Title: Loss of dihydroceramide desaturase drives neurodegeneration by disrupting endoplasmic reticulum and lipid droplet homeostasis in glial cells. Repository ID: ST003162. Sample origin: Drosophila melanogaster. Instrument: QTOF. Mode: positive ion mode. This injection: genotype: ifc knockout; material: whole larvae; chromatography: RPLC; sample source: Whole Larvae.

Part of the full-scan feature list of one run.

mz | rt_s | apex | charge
1260.948 | 71 | 5.6e3 | 1
1273.951 | 71 | 5.3e3 | -
1209.976 | 71 | 4.6e3 | -
1016.600 | 71 | 4.6e3 | -
1016.782 | 71 | 4.3e3 | -
1272.166 | 71 | 3.9e3 | -
1264.170 | 71 | 3.7e3 | -
1016.323 | 71 | 3.5e3 | -
1261.026 | 71 | 3.5e3 | 3
1271.773 | 71 | 2.7e3 | 1
1222.568 | 71 | 2.5e3 | -
1277.344 | 71 | 2.4e3 | -
1282.734 | 71 | 2.3e3 | -
1267.594 | 71 | 1.9e3 | -
1261.558 | 72 | 8.6e3 | -
1278.941 | 72 | 6.7e3 | -
1576.440 | 72 | 5.7e3 | -
1275.249 | 72 | 5.0e3 | -
1049.202 | 72 | 4.4e3 | -
1118.158 | 72 | 4.2e3 | -
1016.418 | 72 | 4.0e3 | -
1271.367 | 72 | 3.1e3 | 1
1065.781 | 72 | 3.0e3 | -
1567.186 | 72 | 2.9e3 | -
1012.482 | 72 | 2.9e3 | -
1262.026 | 72 | 2.5e3 | 3
1566.938 | 72 | 2.4e3 | -
1066.384 | 72 | 2.2e3 | -
1252.837 | 72 | 6.2e3 | -
1252.637 | 72 | 5.3e3 | 1
1253.238 | 72 | 5.1e3 | -
1516.723 | 72 | 4.9e3 | -
1062.711 | 72 | 4.4e3 | 2
1062.542 | 72 | 4.2e3 | 3
1258.837 | 72 | 4.1e3 | -
1275.450 | 72 | 3.9e3 | -
1049.033 | 72 | 3.6e3 | 3
280.263 | 72 | 3.5e3 | -
1118.259 | 72 | 3.5e3 | -
1117.958 | 72 | 3.4e3 | -
1066.120 | 72 | 2.6e3 | -
1274.644 | 72 | 2.5e3 | 1
1579.946 | 72 | 2.4e3 | -
1257.035 | 72 | 2.4e3 | -
1259.439 | 72 | 2.4e3 | -
1279.245 | 72 | 2.3e3 | -
1567.690 | 72 | 2.2e3 | -
1279.449 | 72 | 2.2e3 | -
1263.443 | 72 | 2.1e3 | -
1052.540 | 72 | 2.0e3 | -
1066.209 | 72 | 2.0e3 | -
1525.480 | 72 | 1.9e3 | -
1253.038 | 73 | 6.1e3 | -
1044.032 | 73 | 5.5e3 | 3
1275.047 | 73 | 4.8e3 | -
1512.466 | 73 | 4.6e3 | -
1016.689 | 73 | 4.6e3 | -
1259.040 | 73 | 4.3e3 | 1
1274.848 | 73 | 3.7e3 | -
1259.240 | 73 | 3.5e3 | -
1252.435 | 73 | 3.3e3 | 1
1065.550 | 73 | 3.0e3 | -
1257.229 | 73 | 2.5e3 | -
1257.321 | 73 | 2.4e3 | -
1271.162 | 73 | 2.4e3 | -
1279.646 | 73 | 2.2e3 | -
1033.607 | 73 | 2.0e3 | -
1016.507 | 73 | 5.0e3 | -
1257.458 | 73 | 4.7e3 | -
1063.044 | 73 | 4.2e3 | -
1258.635 | 73 | 3.9e3 | -
1043.865 | 73 | 3.0e3 | 3
1033.052 | 73 | 2.7e3 | -
1048.864 | 73 | 2.7e3 | 2
1047.204 | 73 | 2.3e3 | -
1158.432 | 73 | 2.3e3 | -
1262.239 | 73 | 2.1e3 | -
1030.048 | 73 | 2.0e3 | -
1049.536 | 74 | 3.5e3 | -
1118.459 | 74 | 3.3e3 | -
1016.870 | 74 | 3.0e3 | -
1328.777 | 74 | 2.3e3 | -
1512.211 | 74 | 2.1e3 | -
1567.439 | 74 | 2.0e3 | -
979.983 | 74 | 2.9e3 | -
1074.823 | 74 | 2.8e3 | 3
1439.193 | 74 | 1.9e3 | 2
1100.783 | 75 | 3.4e3 | -
1100.538 | 75 | 3.2e3 | -
724.708 | 75 | 2.7e3 | -
1242.612 | 75 | 2.2e3 | -
1295.844 | 75 | 1.8e3 | -
866.111 | 75 | 2.1e3 | -
1327.779 | 75 | 1.9e3 | -
806.034 | 76 | 3.8e3 | -
980.484 | 76 | 3.3e3 | -
980.236 | 76 | 2.7e3 | 2
1331.499 | 76 | 2.2e3 | -
1165.059 | 76 | 2.2e3 | -
1466.873 | 76 | 2.0e3 | -
1030.165 | 76 | 2.0e3 | -
1165.184 | 76 | 1.8e3 | -
870.789 | 76 | 1.7e3 | 3
630.067 | 76 | 6.5e3 | -
784.052 | 76 | 6.2e3 | -
1257.613 | 76 | 5.4e3 | -
1271.033 | 76 | 3.8e3 | 2
1272.542 | 76 | 2.5e3 | -
126.056 | 76 | 2.4e3 | -
1190.002 | 76 | 2.3e3 | -
788.435 | 76 | 2.1e3 | -
782.424 | 76 | 2.0e3 | -
798.367 | 76 | 2.0e3 | 2
1164.933 | 76 | 1.7e3 | -
405.010 | 77 | 5.1e3 | -
138.055 | 77 | 4.4e3 | -
144.066 | 77 | 4.2e3 | -
741.423 | 77 | 4.0e3 | 1
1272.033 | 77 | 3.5e3 | -
724.375 | 77 | 3.1e3 | 1
746.097 | 77 | 3.0e3 | -
767.436 | 77 | 2.8e3 | -
1262.525 | 77 | 2.8e3 | 2
1467.040 | 77 | 2.7e3 | -
1271.192 | 77 | 2.5e3 | 3
630.826 | 77 | 2.5e3 | 2
810.125 | 77 | 2.4e3 | -
808.401 | 77 | 2.3e3 | -
866.442 | 77 | 2.1e3 | -
884.759 | 77 | 2.0e3 | -
1008.498 | 77 | 2.0e3 | -
789.938 | 77 | 1.9e3 | 2
819.418 | 77 | 1.9e3 | -
548.858 | 77 | 1.8e3 | -
764.745 | 77 | 1.5e3 | -
768.536 | 77 | 4.0e3 | 1
827.470 | 77 | 3.7e3 | -
847.460 | 77 | 3.3e3 | 2
744.082 | 77 | 2.9e3 | -
1258.184 | 77 | 2.6e3 | -
1100.413 | 77 | 2.6e3 | -
1290.666 | 77 | 2.6e3 | -
1467.377 | 77 | 2.5e3 | -
613.321 | 77 | 2.5e3 | -
869.426 | 77 | 2.4e3 | -
571.823 | 77 | 2.4e3 | 2
832.950 | 77 | 2.4e3 | 2
881.002 | 77 | 2.2e3 | -
786.397 | 77 | 2.2e3 | -
849.939 | 77 | 2.1e3 | 2
701.862 | 77 | 2.0e3 | 2
879.456 | 77 | 1.9e3 | -
588.332 | 77 | 1.9e3 | -
620.315 | 77 | 1.9e3 | -
527.294 | 77 | 1.6e3 | -
630.704 | 77 | 1.6e3 | -
1037.964 | 77 | 1.5e3 | -
869.129 | 78 | 9.0e3 | 1
243.184 | 78 | 8.5e3 | 2
608.615 | 78 | 6.8e3 | 3
786.164 | 78 | 6.2e3 | 1
1257.752 | 78 | 5.0e3 | -
1258.036 | 78 | 3.6e3 | -
622.347 | 78 | 3.6e3 | 2
235.653 | 78 | 3.4e3 | -
861.453 | 78 | 3.2e3 | 2
676.359 | 78 | 2.9e3 | -
1100.657 | 78 | 2.7e3 | -
617.362 | 78 | 2.6e3 | 2
770.412 | 78 | 2.6e3 | -
403.725 | 78 | 2.6e3 | -
1467.206 | 78 | 2.5e3 | -
713.366 | 78 | 2.3e3 | 2
599.852 | 78 | 2.3e3 | 2
845.414 | 78 | 2.0e3 | -
862.451 | 78 | 1.9e3 | -
689.367 | 78 | 1.7e3 | -
658.359 | 78 | 1.7e3 | -
626.342 | 78 | 1.7e3 | -
414.242 | 78 | 9.0e3 | 2
202.132 | 78 | 7.8e3 | -
307.084 | 78 | 6.3e3 | -
645.847 | 78 | 5.7e3 | -
438.011 | 78 | 4.6e3 | -
1257.892 | 78 | 4.5e3 | -
642.389 | 78 | 4.2e3 | -
188.116 | 78 | 4.2e3 | -
925.155 | 78 | 4.0e3 | -
287.244 | 78 | 3.6e3 | -
878.468 | 78 | 3.4e3 | -
385.713 | 78 | 3.0e3 | -
660.336 | 78 | 2.8e3 | -
528.312 | 78 | 2.5e3 | -
459.743 | 78 | 2.5e3 | -
889.902 | 78 | 2.3e3 | 2
603.318 | 78 | 2.1e3 | -
671.363 | 78 | 1.8e3 | -
572.815 | 78 | 1.8e3 | -
416.284 | 79 | 5.1e3 | -
460.252 | 79 | 5.0e3 | -
